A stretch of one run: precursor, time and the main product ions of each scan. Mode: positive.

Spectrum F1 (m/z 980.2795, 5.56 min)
strong (>30%): 73.048 91.058 167.056 225.043 239.095 299.062 355.070 359.029
medium (5-30%): 149.045 221.085 285.010 344.977 415.038 429.089

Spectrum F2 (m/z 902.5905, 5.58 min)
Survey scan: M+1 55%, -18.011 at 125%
strong (>30%): 184.074
medium (5-30%): 86.097

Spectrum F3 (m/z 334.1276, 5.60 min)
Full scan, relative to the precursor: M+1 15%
strong (>30%): 294.115 314.121 334.128

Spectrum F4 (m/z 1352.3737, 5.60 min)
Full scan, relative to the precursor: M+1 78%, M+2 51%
strong (>30%): 149.045 167.056 221.085 225.043 239.095 285.009 299.062 355.070 359.029
medium (5-30%): 240.096 300.064 356.071 360.030 361.028

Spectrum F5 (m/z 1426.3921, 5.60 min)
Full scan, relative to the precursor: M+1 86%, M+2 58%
strong (>30%): 167.056 221.085 225.043 239.095 299.062 355.070 359.029
medium (5-30%): 149.045 240.096 285.010 300.063 356.073 360.031 429.088

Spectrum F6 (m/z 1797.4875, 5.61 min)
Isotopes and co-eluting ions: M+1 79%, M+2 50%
strong (>30%): 149.045 167.056 221.085 225.043 239.095 299.062 300.062 355.070 359.029
medium (5-30%): 226.044 240.097 285.011 356.069 360.028

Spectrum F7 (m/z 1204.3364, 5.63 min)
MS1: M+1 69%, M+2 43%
strong (>30%): 91.058 167.056 221.085 225.043 239.095 299.062 355.071 359.029
medium (5-30%): 149.045 240.097 285.010 300.062 360.028 361.026

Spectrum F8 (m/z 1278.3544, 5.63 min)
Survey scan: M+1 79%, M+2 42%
strong (>30%): 167.056 215.809 225.043 239.095 285.010 299.062 355.070 359.029
medium (5-30%): 149.045 221.085 240.096 300.063 356.071 360.029

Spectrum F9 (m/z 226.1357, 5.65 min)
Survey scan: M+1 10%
strong (>30%): 226.136
weak (<5%): 151.088 208.125

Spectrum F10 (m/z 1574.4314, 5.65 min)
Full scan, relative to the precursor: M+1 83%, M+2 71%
strong (>30%): 167.056 221.085 225.043 239.095 285.010 299.062 355.070 359.029
medium (5-30%): 149.045 240.097 300.063 344.974 356.071 360.030

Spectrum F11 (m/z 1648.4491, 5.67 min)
strong (>30%): 149.045 167.056 221.084 225.043 239.095 285.010 299.062 355.070 359.029
medium (5-30%): 217.739 240.096 300.063 360.028 415.038

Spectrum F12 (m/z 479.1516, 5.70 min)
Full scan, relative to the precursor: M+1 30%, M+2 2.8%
strong (>30%): 97.011
medium (5-30%): 479.152

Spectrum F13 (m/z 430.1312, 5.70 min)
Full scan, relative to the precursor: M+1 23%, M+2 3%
strong (>30%): 97.011
medium (5-30%): 430.132

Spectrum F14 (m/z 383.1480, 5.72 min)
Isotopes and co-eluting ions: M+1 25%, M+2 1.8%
strong (>30%): 343.136 383.148
medium (5-30%): 363.142

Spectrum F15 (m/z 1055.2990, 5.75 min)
strong (>30%): 73.047 91.058 149.045 167.056 225.043 239.095 285.010 299.062 300.063 355.070 356.070 359.029
medium (5-30%): 221.085 360.031

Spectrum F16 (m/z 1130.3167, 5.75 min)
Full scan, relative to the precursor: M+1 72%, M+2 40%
strong (>30%): 91.058 149.045 167.056 225.043 239.095 285.011 299.062 355.070 356.071 357.068 359.029 360.029
medium (5-30%): 221.085 300.062

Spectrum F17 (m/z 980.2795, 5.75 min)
strong (>30%): 73.047 91.058 167.056 225.043 239.095 299.062 355.070 359.029
medium (5-30%): 149.045 221.085 285.010 344.977 415.036 429.090

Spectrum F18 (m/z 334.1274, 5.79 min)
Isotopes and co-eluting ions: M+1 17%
strong (>30%): 294.115 314.121 334.128

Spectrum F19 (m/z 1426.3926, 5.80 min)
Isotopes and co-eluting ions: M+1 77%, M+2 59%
strong (>30%): 149.045 167.056 225.043 239.095 285.010 299.062 355.070 359.029
medium (5-30%): 221.085 240.097 281.051 300.064 356.070 360.030

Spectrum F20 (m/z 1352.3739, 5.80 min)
strong (>30%): 167.056 221.085 225.043 239.095 285.009 299.062 355.070 359.029
medium (5-30%): 149.045 240.096 300.062 356.070 357.068 360.030

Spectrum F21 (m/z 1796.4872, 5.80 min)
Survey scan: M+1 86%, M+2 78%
strong (>30%): 167.056 221.085 225.043 239.095 285.010 299.062 355.071 359.029
medium (5-30%): 149.045 240.096 300.062 344.975 360.029 415.038

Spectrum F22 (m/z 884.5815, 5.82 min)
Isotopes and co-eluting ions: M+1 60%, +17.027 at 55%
strong (>30%): 184.074
medium (5-30%): 86.097

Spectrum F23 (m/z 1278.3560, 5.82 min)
strong (>30%): 149.045 167.056 225.043 239.095 285.010 299.062 300.063 355.070 359.029
medium (5-30%): 91.058 221.085 240.097 356.072 360.031

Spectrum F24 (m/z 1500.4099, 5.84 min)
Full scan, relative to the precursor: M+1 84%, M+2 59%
strong (>30%): 167.056 225.043 239.095 299.062 355.070 359.029
medium (5-30%): 149.045 221.085 240.097 285.010 300.062 356.072 360.030 415.037

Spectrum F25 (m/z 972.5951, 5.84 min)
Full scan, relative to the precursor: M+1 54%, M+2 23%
strong (>30%): 755.523
medium (5-30%): 86.097 429.298 701.439 771.516 879.514

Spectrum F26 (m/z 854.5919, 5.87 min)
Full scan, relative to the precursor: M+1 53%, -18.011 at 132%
strong (>30%): 184.074
medium (5-30%): 86.097

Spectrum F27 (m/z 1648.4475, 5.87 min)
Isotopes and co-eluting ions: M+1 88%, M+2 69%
strong (>30%): 167.056 225.043 239.095 299.062 355.070 359.029
medium (5-30%): 149.045 221.085 240.096 285.010 300.062 344.977 356.073 360.030

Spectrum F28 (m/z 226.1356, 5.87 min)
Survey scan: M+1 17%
strong (>30%): 226.136
weak (<5%): 151.088 208.125

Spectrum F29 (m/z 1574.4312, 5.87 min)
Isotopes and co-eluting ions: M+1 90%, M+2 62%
strong (>30%): 167.055 221.085 225.043 239.095 285.011 299.062 355.070 359.029
medium (5-30%): 149.045 240.096 300.063 344.978 356.071 360.030

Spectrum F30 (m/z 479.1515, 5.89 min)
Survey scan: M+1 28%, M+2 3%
strong (>30%): 97.011
medium (5-30%): 479.152

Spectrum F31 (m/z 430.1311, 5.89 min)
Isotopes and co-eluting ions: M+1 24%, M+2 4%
strong (>30%): 97.011
medium (5-30%): 430.132

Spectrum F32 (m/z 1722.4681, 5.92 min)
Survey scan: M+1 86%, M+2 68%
strong (>30%): 149.045 167.056 221.085 225.043 239.095 285.010 299.062 355.071 359.028
medium (5-30%): 240.097 300.063 356.073 360.029 415.038

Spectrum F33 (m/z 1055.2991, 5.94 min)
strong (>30%): 73.048 91.058 167.056 225.043 239.095 285.010 299.062 300.063 355.070 356.071 359.029
medium (5-30%): 149.045 221.085 360.030

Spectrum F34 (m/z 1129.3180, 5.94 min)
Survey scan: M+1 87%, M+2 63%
strong (>30%): 91.058 149.045 167.056 225.043 239.095 285.010 299.062 300.063 355.070 356.070 359.029 360.028
medium (5-30%): 221.085 240.096

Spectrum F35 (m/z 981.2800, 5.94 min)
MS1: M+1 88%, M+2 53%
strong (>30%): 73.047 91.058 149.045 167.056 225.043 239.095 299.062 300.063 355.070 359.029 360.029
medium (5-30%): 221.085 285.010 356.072

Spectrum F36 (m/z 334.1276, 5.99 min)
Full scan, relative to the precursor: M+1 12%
strong (>30%): 294.115 314.121 334.128

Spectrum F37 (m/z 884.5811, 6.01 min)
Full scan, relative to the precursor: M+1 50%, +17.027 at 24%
strong (>30%): 184.074
medium (5-30%): 86.097

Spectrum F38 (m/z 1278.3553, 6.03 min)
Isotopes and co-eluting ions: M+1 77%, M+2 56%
strong (>30%): 149.045 167.056 221.085 225.043 239.096 285.010 299.062 300.063 355.070 359.029 360.029
medium (5-30%): 91.058 301.059 356.071

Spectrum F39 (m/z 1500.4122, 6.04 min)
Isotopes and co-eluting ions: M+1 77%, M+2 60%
strong (>30%): 167.056 225.043 239.095 285.009 299.062 355.071 359.029
medium (5-30%): 149.045 221.084 240.097 300.062 344.978 356.071 360.029

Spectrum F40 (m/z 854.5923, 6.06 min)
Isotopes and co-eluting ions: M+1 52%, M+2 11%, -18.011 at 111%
strong (>30%): 184.074
medium (5-30%): 86.097

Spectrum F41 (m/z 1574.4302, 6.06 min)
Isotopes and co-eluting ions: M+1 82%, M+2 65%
strong (>30%): 149.045 167.056 221.085 225.043 239.095 285.011 299.062 355.071 359.029
medium (5-30%): 240.095 300.063 301.061 356.070 360.030

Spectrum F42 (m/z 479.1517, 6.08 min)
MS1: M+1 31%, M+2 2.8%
strong (>30%): 97.011
medium (5-30%): 479.152

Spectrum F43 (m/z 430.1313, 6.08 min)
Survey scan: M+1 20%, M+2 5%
strong (>30%): 97.011
medium (5-30%): 430.132

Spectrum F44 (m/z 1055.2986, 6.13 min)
strong (>30%): 73.048 91.058 149.045 167.056 225.043 239.095 285.010 299.062 300.063 355.070 356.072 359.029
medium (5-30%): 221.085 360.028

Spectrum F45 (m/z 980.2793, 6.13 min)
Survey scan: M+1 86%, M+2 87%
strong (>30%): 73.048 91.058 149.045 167.056 225.043 239.095 299.062 355.070 359.029
medium (5-30%): 221.085 285.010 344.976 415.037 429.090

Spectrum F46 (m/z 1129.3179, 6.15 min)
strong (>30%): 91.058 149.045 167.056 225.043 239.095 285.010 299.062 355.070 356.071 359.029 360.030
medium (5-30%): 221.085 300.063 429.089

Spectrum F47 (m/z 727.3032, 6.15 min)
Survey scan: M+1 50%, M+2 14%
strong (>30%): 727.304
weak (<5%): 57.071 60.918 60.985 69.071 81.070 89.060 102.091 133.087 184.074 227.201 301.686 446.105 701.641

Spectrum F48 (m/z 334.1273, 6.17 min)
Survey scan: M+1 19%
strong (>30%): 294.115 314.121
medium (5-30%): 334.128

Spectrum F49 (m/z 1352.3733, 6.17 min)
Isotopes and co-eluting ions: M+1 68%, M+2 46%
strong (>30%): 149.045 167.056 221.085 225.043 239.095 285.010 299.062 355.070 359.029
medium (5-30%): 216.900 240.096 300.063 356.071 360.029

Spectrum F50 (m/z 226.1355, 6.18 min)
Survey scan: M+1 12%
strong (>30%): 226.136
weak (<5%): 208.124

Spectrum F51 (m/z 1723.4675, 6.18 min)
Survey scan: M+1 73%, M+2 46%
strong (>30%): 167.055 225.043 239.095 299.062 300.063 355.070 359.028
medium (5-30%): 149.045 221.085 240.096 285.010 301.060 356.072 360.030

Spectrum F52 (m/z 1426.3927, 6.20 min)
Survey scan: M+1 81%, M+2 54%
strong (>30%): 167.056 225.043 239.095 285.010 299.062 300.062 355.070 359.029
medium (5-30%): 149.045 217.131 221.085 240.096 356.070 360.030

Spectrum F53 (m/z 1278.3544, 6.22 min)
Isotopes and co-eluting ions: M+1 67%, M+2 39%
strong (>30%): 167.056 225.043 239.095 285.010 299.062 300.063 355.070 359.029
medium (5-30%): 91.058 149.045 221.085 240.095 356.069 360.029

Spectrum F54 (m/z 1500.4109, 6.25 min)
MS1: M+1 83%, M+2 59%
strong (>30%): 149.045 167.056 215.228 221.085 225.043 239.095 285.011 299.062 300.063 355.071 359.029
medium (5-30%): 240.097 356.073 360.028

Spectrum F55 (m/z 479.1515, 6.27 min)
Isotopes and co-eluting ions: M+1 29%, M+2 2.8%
strong (>30%): 97.011
medium (5-30%): 479.152

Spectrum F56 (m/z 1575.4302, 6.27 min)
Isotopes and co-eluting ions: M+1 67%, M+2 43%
strong (>30%): 149.045 167.056 221.085 225.043 239.095 299.062 300.063 355.071 356.070 359.029
medium (5-30%): 240.097 285.010 360.030 361.027

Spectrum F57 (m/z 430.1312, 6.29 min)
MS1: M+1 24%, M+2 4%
strong (>30%): 97.011
medium (5-30%): 430.132

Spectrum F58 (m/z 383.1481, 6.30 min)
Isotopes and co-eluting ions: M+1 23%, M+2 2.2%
strong (>30%): 383.148
medium (5-30%): 343.136 363.142
weak (<5%): 81.070

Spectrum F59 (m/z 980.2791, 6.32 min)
strong (>30%): 73.048 91.058 167.056 225.043 239.095 299.062 355.070 359.029
medium (5-30%): 149.045 221.085 285.009 344.977 415.037 429.090

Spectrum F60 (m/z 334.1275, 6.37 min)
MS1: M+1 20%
strong (>30%): 294.115 314.121 334.128

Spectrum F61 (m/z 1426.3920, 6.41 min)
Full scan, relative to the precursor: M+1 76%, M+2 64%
strong (>30%): 149.045 167.056 225.043 239.095 299.062 355.070 359.029
medium (5-30%): 221.085 240.096 285.010 300.063 301.059 356.071 360.028

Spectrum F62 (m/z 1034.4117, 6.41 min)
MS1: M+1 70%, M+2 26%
strong (>30%): 135.081 251.143 255.102 295.133 973.394
medium (5-30%): 107.050 211.112 345.185 509.198 549.227 625.260 763.287 839.317 879.356

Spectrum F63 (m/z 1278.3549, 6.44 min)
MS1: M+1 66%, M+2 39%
strong (>30%): 167.056 221.085 225.043 239.095 285.009 299.062 355.070 359.029
medium (5-30%): 91.058 149.045 240.096 300.063 356.071 360.029

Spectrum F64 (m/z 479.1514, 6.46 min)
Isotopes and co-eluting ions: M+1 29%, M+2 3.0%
strong (>30%): 97.011
medium (5-30%): 479.152

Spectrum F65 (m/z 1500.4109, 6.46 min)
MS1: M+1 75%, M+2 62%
strong (>30%): 149.045 167.056 221.085 225.043 239.095 285.009 299.062 355.071 359.029
medium (5-30%): 240.095 281.051 300.063 356.071 360.029

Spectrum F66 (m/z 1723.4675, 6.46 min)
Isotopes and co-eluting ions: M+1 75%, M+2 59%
strong (>30%): 149.045 167.056 215.843 221.085 225.043 239.095 299.062 355.071 359.028
medium (5-30%): 240.096 285.009 300.063 356.072 360.029

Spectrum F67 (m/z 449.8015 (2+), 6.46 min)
strong (>30%): 184.074
medium (5-30%): 86.097 215.170 331.263 387.289

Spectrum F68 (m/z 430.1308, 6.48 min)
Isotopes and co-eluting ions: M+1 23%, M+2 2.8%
strong (>30%): 97.011
medium (5-30%): 430.131

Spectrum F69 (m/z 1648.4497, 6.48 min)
strong (>30%): 167.056 221.085 225.043 239.095 285.008 299.062 355.070 359.029
medium (5-30%): 149.045 240.096 300.063 301.061 360.030 429.091

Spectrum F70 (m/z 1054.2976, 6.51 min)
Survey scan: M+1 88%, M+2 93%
strong (>30%): 73.047 149.045 167.056 225.043 239.095 299.062 355.070 359.029
medium (5-30%): 91.058 221.085 281.052 285.010 344.977 415.037

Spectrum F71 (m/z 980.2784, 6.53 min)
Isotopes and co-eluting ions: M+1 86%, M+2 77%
strong (>30%): 73.047 167.056 225.043 239.095 299.062 355.070 359.029
medium (5-30%): 91.058 149.045 221.085 281.052 285.011 344.977 415.037

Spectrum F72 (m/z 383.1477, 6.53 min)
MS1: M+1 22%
strong (>30%): 383.148
medium (5-30%): 343.136 363.142
weak (<5%): 210.090

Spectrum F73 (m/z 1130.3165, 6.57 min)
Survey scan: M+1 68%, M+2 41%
strong (>30%): 91.058 149.045 167.056 221.085 225.043 239.095 285.010 299.062 300.062 355.070 359.029 360.028
medium (5-30%): 357.069 361.028

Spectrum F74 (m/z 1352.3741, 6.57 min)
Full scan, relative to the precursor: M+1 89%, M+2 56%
strong (>30%): 149.045 167.056 221.085 225.043 239.095 299.062 355.071 359.029
medium (5-30%): 216.941 240.095 285.010 300.063 356.071 360.031

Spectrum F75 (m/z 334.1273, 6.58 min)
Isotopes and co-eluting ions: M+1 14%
strong (>30%): 294.115 314.121 334.128

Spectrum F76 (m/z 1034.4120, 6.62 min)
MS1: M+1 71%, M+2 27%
strong (>30%): 135.081 251.143 255.102 295.133 973.396
medium (5-30%): 161.060 211.112 345.187 509.196 549.228 625.256 803.319 839.328 879.348

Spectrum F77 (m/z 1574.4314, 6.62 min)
strong (>30%): 149.045 167.056 221.085 225.043 239.095 299.062 355.071 359.029
medium (5-30%): 240.096 285.010 300.063 344.977 356.071 360.029

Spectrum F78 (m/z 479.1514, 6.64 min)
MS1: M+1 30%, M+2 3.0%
strong (>30%): 97.011
medium (5-30%): 479.151

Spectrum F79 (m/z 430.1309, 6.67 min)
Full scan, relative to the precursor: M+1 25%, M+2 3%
strong (>30%): 97.011
weak (<5%): 430.131

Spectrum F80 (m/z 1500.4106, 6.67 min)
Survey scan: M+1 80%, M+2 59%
strong (>30%): 167.056 215.838 221.085 225.043 239.095 299.062 355.069 359.029
medium (5-30%): 149.045 240.096 285.010 300.062 356.072 360.031

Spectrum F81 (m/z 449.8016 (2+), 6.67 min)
strong (>30%): 184.074
medium (5-30%): 86.097 331.263 387.290
weak (<5%): 422.804

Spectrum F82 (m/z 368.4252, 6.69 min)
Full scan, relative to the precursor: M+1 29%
strong (>30%): 368.425
weak (<5%): 60.081

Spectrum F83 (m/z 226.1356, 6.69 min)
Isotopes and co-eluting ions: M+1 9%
strong (>30%): 226.136
weak (<5%): 151.088 208.125

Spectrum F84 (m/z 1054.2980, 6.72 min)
strong (>30%): 73.048 149.045 167.056 225.043 239.095 299.062 355.070 359.029
medium (5-30%): 91.058 221.085 281.052 285.011 344.977 415.037

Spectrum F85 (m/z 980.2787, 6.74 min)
strong (>30%): 73.048 91.058 167.056 225.043 239.095 299.062 355.071 359.029
medium (5-30%): 149.045 221.085 285.010 344.978 415.037 429.090

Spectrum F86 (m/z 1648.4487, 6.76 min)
strong (>30%): 149.045 167.056 221.085 225.043 239.095 299.062 355.071 359.029
medium (5-30%): 240.096 285.009 300.062 344.977 356.072 360.028

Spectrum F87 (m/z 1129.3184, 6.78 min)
strong (>30%): 91.058 149.045 167.056 225.043 239.095 285.010 299.062 300.063 355.070 356.072 359.029 360.029
medium (5-30%): 216.940 221.085

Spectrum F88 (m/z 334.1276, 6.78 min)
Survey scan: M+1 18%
strong (>30%): 294.115 314.121 334.128
weak (<5%): 274.110

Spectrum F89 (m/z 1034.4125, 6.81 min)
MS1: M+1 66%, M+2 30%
strong (>30%): 135.081 251.144 255.102 295.133 973.395
medium (5-30%): 211.112 345.186 509.197 549.228 625.256 763.298 803.318 839.322 879.354

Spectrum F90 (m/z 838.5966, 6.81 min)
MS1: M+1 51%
strong (>30%): 184.074
medium (5-30%): 86.097

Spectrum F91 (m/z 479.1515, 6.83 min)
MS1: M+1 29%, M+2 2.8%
strong (>30%): 97.011
medium (5-30%): 479.152

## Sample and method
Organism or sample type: Danio rerio
Instrument: Thermo Q Exactive HF-X Orbitrap
Time: 4 weeks
Method: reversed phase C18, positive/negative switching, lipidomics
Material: muscle
Genotype: wild type
Sample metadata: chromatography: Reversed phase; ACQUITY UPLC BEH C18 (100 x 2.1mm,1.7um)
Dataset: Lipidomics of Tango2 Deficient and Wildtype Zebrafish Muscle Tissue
